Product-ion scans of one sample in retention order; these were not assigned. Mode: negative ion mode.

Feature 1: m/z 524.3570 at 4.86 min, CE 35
HIGH [over 25%] | 498.189,433.346,425.281,179.797,111.963

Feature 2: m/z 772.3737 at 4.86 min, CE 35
HIGH [over 25%] | 726.480,643.716,594.380,462.285,385.235,305.236,303.974,261.906,242.785,158.974,152.077,115.920,100.933
MID [5 to 25%] | 118.880,115.928,95.095

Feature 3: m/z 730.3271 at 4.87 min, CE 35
HIGH [over 25%] | 684.436,594.384,552.338,462.289,158.976,115.921,100.934,100.930
MID [5 to 25%] | 669.738,642.796,582.213,556.221,480.296,458.330,433.024,286.205,249.200,230.844,212.992,130.123

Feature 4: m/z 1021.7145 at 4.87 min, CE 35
HIGH [over 25%] | 541.123,481.982,436.834,225.964,223.990,189.794,185.859,165.101,153.057,123.117,114.110,108.933,106.856,106.094,103.921

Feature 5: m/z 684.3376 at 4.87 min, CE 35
HIGH [over 25%] | 638.412,540.956,534.474,506.320,393.937,256.040,221.998,123.150,112.985
MID [5 to 25%] | 130.020

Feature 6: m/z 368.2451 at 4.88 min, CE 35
HIGH [over 25%] | 324.091,296.096,224.076,199.044
MID [5 to 25%] | 311.324,268.066,209.944,182.787,148.134

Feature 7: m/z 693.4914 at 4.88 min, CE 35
HIGH [over 25%] | 173.410,173.401
MID [5 to 25%] | 585.724,381.528,340.505,266.005,216.729,165.349,147.362,129.141,116.373,105.522,103.297,93.786

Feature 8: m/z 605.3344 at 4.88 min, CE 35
HIGH [over 25%] | 158.975,115.920,100.933
MID [5 to 25%] | 402.869,381.900,347.741,336.744,282.173,228.944,112.985,110.996

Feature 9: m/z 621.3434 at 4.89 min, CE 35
HIGH [over 25%] | 158.975,115.920,100.933
MID [5 to 25%] | 422.494,129.170
LOW [up to 5%] | 433.951,297.862,257.013

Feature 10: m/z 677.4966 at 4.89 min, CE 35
HIGH [over 25%] | 568.776,448.357,429.285,385.987,384.236,285.035,213.211,96.894

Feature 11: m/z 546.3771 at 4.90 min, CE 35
HIGH [over 25%] | 500.306,485.532,482.298,461.365,213.799,135.097,84.910,84.009

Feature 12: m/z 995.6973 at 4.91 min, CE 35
HIGH [over 25%] | 738.224,509.120,173.410,173.401,147.333,147.324,147.316,147.305,147.297,147.288
MID [5 to 25%] | 174.741,165.312,153.766,127.837,124.701,122.204,114.630,110.158,103.803

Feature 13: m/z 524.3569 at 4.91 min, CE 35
HIGH [over 25%] | 477.751,270.821,225.740,218.231,145.039,97.019

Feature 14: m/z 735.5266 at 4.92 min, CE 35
HIGH [over 25%] | 675.505
MID [5 to 25%] | 671.848,363.432,344.163,280.731,265.821,259.093,250.311,200.094,191.961,168.042,159.913,149.014,147.995,122.096,120.839,112.957

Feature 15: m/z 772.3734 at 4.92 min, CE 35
HIGH [over 25%] | 726.476,594.381,462.284,158.974,115.920,100.933
MID [5 to 25%] | 530.917,403.147,268.163,195.226,163.039,158.031

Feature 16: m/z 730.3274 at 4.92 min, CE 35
HIGH [over 25%] | 684.435,594.384,552.339,462.287,158.976,115.920,100.934
MID [5 to 25%] | 506.665,499.544,392.701,357.876,352.310,347.749,179.062,123.855,91.106

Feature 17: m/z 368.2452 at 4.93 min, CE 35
HIGH [over 25%] | 324.092,296.097,224.076,199.044,183.049
MID [5 to 25%] | 343.288,264.035,234.735,123.084,115.050,115.045,103.850,67.930

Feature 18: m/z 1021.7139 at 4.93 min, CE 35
HIGH [over 25%] | 603.164,591.088,553.085,541.422,367.419,354.709,180.232

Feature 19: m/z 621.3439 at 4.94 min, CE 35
HIGH [over 25%] | 158.975,115.920,100.933
MID [5 to 25%] | 600.549,534.921,436.170,398.844,368.875,349.765

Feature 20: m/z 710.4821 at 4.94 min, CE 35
HIGH [over 25%] | 387.345,197.985,172.158,169.048

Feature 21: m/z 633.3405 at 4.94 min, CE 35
HIGH [over 25%] | 345.996,242.820,211.999,129.836,100.973

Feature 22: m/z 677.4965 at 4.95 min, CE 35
HIGH [over 25%] | 597.771,531.056,408.741,405.253,364.827,289.723,289.704,248.836,95.132

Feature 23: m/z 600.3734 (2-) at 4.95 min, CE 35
HIGH [over 25%] | 173.408
MID [5 to 25%] | 554.369,388.984,197.860,111.880

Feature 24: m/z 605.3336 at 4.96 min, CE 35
HIGH [over 25%] | 158.975,115.920,100.933
MID [5 to 25%] | 469.440,222.253,205.765,188.204

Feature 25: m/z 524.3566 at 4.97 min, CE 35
HIGH [over 25%] | 499.597,470.484,279.793,261.927,239.893,190.143,99.936

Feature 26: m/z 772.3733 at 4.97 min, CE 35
HIGH [over 25%] | 726.479,594.379,462.284,158.974,115.920,100.933
MID [5 to 25%] | 640.127,541.821,391.227,287.875,252.928,190.949,179.015,169.127,165.095,147.078

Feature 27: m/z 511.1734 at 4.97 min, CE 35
HIGH [over 25%] | 465.168,333.071,238.930,102.956
MID [5 to 25%] | 315.845,138.858,112.985

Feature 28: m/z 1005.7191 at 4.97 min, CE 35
HIGH [over 25%] | 925.030,735.979,537.043,195.150,173.034,134.103,103.088,98.109

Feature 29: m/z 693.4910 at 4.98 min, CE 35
HIGH [over 25%] | 647.529,427.093,338.082,325.231,237.232,123.139,91.995

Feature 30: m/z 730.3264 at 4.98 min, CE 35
HIGH [over 25%] | 684.435,594.387,552.339,462.288,158.976,115.921,100.934
MID [5 to 25%] | 613.131,568.388,285.977,232.976,196.816,165.861,124.159

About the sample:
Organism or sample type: Homo sapiens
Instrument: Obitrap ID-X Tribrid
This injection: method: HILIC, negative ESI, metabolomics; clinical group: deceased body donor; material: tibial bone; decomposition stage: Fresh; time: 2-10 days (fresh, pre-placement)
Project: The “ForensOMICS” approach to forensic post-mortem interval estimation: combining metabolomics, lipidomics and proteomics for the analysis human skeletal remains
